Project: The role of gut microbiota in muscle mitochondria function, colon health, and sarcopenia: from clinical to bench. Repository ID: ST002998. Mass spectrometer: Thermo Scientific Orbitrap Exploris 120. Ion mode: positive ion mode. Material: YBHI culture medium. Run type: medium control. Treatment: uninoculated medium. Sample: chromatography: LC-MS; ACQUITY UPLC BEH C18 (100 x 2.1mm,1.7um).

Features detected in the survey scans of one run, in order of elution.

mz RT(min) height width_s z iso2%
631.3 4.33 3.7e6 3 1 10
257.2 4.33 3.4e6 5 - -
641.3 4.33 2.0e6 3 1 11
1096.5 4.33 2.0e6 3 1 -
289.2 4.33 1.9e6 3 - -
346.2 4.33 1.3e6 4 - -
377.2 4.33 1.3e6 6 - -
419.2 4.33 1.3e6 3 1 -
752.3 4.33 8.8e5 5 - -
287.2 4.33 8.2e5 8 - -
390.2 4.33 7.9e5 4 - -
507.2 4.33 6.7e5 3 1 -
395.2 4.33 5.8e5 3 - -
1118.5 4.33 4.5e5 3 - -
426.2 4.33 4.4e5 4 - -
299.1 4.33 3.2e5 6 - -
563.3 4.33 2.5e5 5 - -
704.9 4.33 2.4e5 4 - -
826.4 4.33 2.2e5 3 - -
548.3 4.34 3.7e6 4 1 15
348.1 4.34 3.4e6 5 - -
598.3 4.34 2.0e6 5 - -
233.1 4.34 1.1e6 3 - -
566.3 4.34 1.0e6 3 1 -
362.2 4.34 8.1e5 3 - -
489.3 4.34 7.5e5 4 - -
417.2 4.34 7.1e5 3 - -
354.2 4.34 6.6e5 3 1 23
696.4 4.34 6.6e5 3 - -
727.4 4.34 4.8e5 4 1 -
440.7 4.34 4.6e5 3 - -
704.4 4.34 3.5e5 7 - -
240.6 4.34 3.5e5 3 - -
515.3 4.34 3.4e5 5 - -
370.1 4.34 2.9e5 4 - -
234.1 4.35 3.0e6 3 - -
738.4 4.35 2.6e6 4 1 -
487.3 4.35 1.9e6 3 - -
693.2 4.35 1.8e6 3 1 7
309.2 4.35 1.2e6 4 - -
528.2 4.35 1.0e6 3 1 -
492.8 4.35 9.0e5 4 - -
612.3 4.35 8.1e5 5 - -
572.3 4.35 7.2e5 3 - -
639.3 4.35 6.5e5 4 1 -
334.1 4.35 6.0e5 9 - -
418.2 4.35 5.3e5 5 - -
637.3 4.35 5.2e5 3 - -
136.6 4.35 5.2e5 5 - -
370.2 4.35 5.1e5 3 - -
493.3 4.35 5.0e5 3 - -
470.3 4.35 4.8e5 3 - -
447.2 4.35 4.6e5 4 - -
407.2 4.35 3.5e5 4 - -
853.3 4.35 3.4e5 3 1 -
427.2 4.35 3.3e5 4 - -
701.3 4.35 3.3e5 3 - -
637.8 4.35 3.1e5 3 - -
187.1 4.35 2.7e5 4 - -
342.1 4.35 2.5e5 7 - -
275.2 4.36 2.7e6 4 - -
435.2 4.36 2.6e6 3 1 -
770.4 4.36 2.1e6 4 1 16
738.9 4.36 2.0e6 3 1 -
533.2 4.36 1.7e6 3 - -
290.1 4.36 1.4e6 3 - -
245.1 4.36 1.2e6 3 - -
310.2 4.36 1.2e6 3 - -
374.2 4.36 1.1e6 3 - -
302.2 4.36 9.9e5 3 - -
319.2 4.36 9.1e5 7 - -
541.2 4.36 7.7e5 3 - -
474.2 4.36 7.6e5 5 - -
584.3 4.36 5.7e5 5 - -
562.2 4.36 5.5e5 5 - -
452.2 4.36 3.5e5 3 - -
617.3 4.36 3.4e5 4 - -
83.2 4.36 3.4e5 2 - -
819.4 4.36 3.3e5 3 - -
632.8 4.36 2.6e5 3 - -
253.1 4.36 2.5e5 3 - -
363.2 4.37 1.4e6 3 - -
809.4 4.37 9.1e5 4 - -
486.7 4.37 5.7e5 3 - -
243.7 4.37 5.4e5 2 - -
374.7 4.37 4.7e5 3 - -
505.2 4.37 4.3e5 8 - -
653.1 4.37 4.2e5 4 - -
736.3 4.37 3.9e5 3 - -
324.1 4.37 3.8e5 5 - -
734.3 4.37 2.7e5 5 - -
845.4 4.37 2.7e5 4 1 -
731.4 4.38 1.3e6 3 1 -
481.2 4.38 1.3e6 3 - -
361.2 4.38 1.0e6 3 - -
570.3 4.38 9.1e5 5 1 -
443.3 4.38 9.0e5 5 - -
527.2 4.38 6.2e5 3 - -
371.7 4.38 5.6e5 3 - -
722.9 4.38 3.7e5 5 1 -
205.1 4.38 3.7e5 6 - -
385.7 4.38 3.3e5 3 - -
535.2 4.38 3.0e5 6 - -
385.0 4.38 2.5e5 3 - -
219.1 4.39 1.8e6 3 1 -
730.9 4.39 1.6e6 5 1 -
543.2 4.39 1.1e6 4 - -
456.2 4.39 6.0e5 3 - -
769.3 4.39 5.2e5 3 - -
713.3 4.39 4.9e5 5 - -
782.3 4.39 4.9e5 4 1 -
340.1 4.39 4.8e5 3 - -
669.2 4.39 4.3e5 5 - -
713.9 4.39 3.3e5 3 - -
436.7 4.39 3.3e5 3 - -
492.2 4.39 3.3e5 7 - -
421.2 4.39 3.2e5 5 - -
791.4 4.39 2.7e5 7 1 -
528.8 4.39 2.7e5 6 - -
385.2 4.39 2.6e5 3 - -
791.9 4.39 2.3e5 4 - -
647.3 4.40 2.7e6 3 1 -
293.1 4.40 2.2e6 7 - -
235.1 4.40 1.4e6 24 - -
280.1 4.40 9.1e5 18 - -
225.1 4.40 7.6e5 4 - -
420.7 4.40 6.7e5 5 - -
627.2 4.40 5.5e5 5 - -
824.3 4.40 4.9e5 3 1 -
178.1 4.40 4.3e5 8 - -
183.1 4.40 2.6e5 12 - -
320.1 4.40 2.4e5 7 - -
578.3 4.40 2.4e5 7 - -
573.3 4.41 3.6e6 3 1 -
431.2 4.41 2.6e6 3 - -
294.2 4.41 2.5e6 26 1 -
599.2 4.41 1.4e6 3 - -
328.1 4.41 9.8e5 19 - -
506.2 4.41 9.3e5 3 - -
466.2 4.41 6.6e5 3 - -
658.3 4.41 6.2e5 3 - -
192.1 4.41 5.9e5 8 - -
282.1 4.41 5.5e5 15 - -
645.2 4.41 5.1e5 4 - -
174.1 4.41 4.3e5 31 - -
560.3 4.41 3.1e5 5 - -
172.1 4.41 2.6e5 6 - -
250.1 4.41 2.2e5 8 - -
404.2 4.43 2.5e6 3 - -
394.2 4.43 1.9e6 3 1 -
531.2 4.43 1.9e6 3 - -
638.2 4.43 1.1e6 3 - -
473.3 4.43 5.6e5 4 - -
558.3 4.43 4.8e5 3 - -
362.2 4.43 3.9e5 5 - -
833.4 4.43 3.5e5 3 - -
479.7 4.43 2.8e5 5 - -
662.3 4.44 2.7e6 3 1 11
674.3 4.44 2.2e6 3 - -
619.3 4.44 9.6e5 3 1 -
403.2 4.44 8.0e5 6 - -
329.2 4.44 6.2e5 6 - -
510.2 4.44 5.6e5 4 - -
858.4 4.44 3.8e5 4 - -
509.7 4.44 3.8e5 3 - -
696.2 4.44 3.7e5 3 - -
630.1 4.44 3.4e5 6 - -
560.0 4.44 3.4e5 5 - -
818.3 4.44 3.1e5 4 - -
331.7 4.44 2.6e5 3 - -
818.8 4.44 2.6e5 5 - -
391.1 4.45 2.8e6 3 1 -
419.2 4.45 1.5e6 4 - -
862.4 4.45 1.4e6 3 1 15
261.2 4.45 1.3e6 3 - -
775.9 4.45 1.2e6 3 1 -
776.4 4.45 9.8e5 3 - -
1097.5 4.45 8.8e5 3 1 -
600.2 4.45 8.2e5 5 1 -
544.2 4.45 5.0e5 3 - -
443.7 4.45 4.0e5 5 - -
431.7 4.45 3.8e5 3 - -
849.4 4.45 3.4e5 6 1 -
455.7 4.45 2.9e5 7 - -
335.2 4.46 1.9e6 4 - -
266.2 4.46 1.8e6 5 1 -
424.2 4.46 1.1e6 4 - -
147.1 4.46 7.8e5 5 - -
586.3 4.46 7.7e5 4 - -
504.2 4.46 7.2e5 3 - -
649.3 4.46 7.0e5 3 1 -
586.7 4.46 6.2e5 5 - -
472.2 4.46 4.7e5 3 - -
390.2 4.46 4.4e5 4 - -
814.3 4.46 3.9e5 3 - -
762.4 4.46 3.5e5 5 1 -
690.9 4.46 3.4e5 4 - -
315.2 4.46 3.4e5 7 - -
587.0 4.46 3.1e5 4 - -
582.2 4.46 2.9e5 3 - -
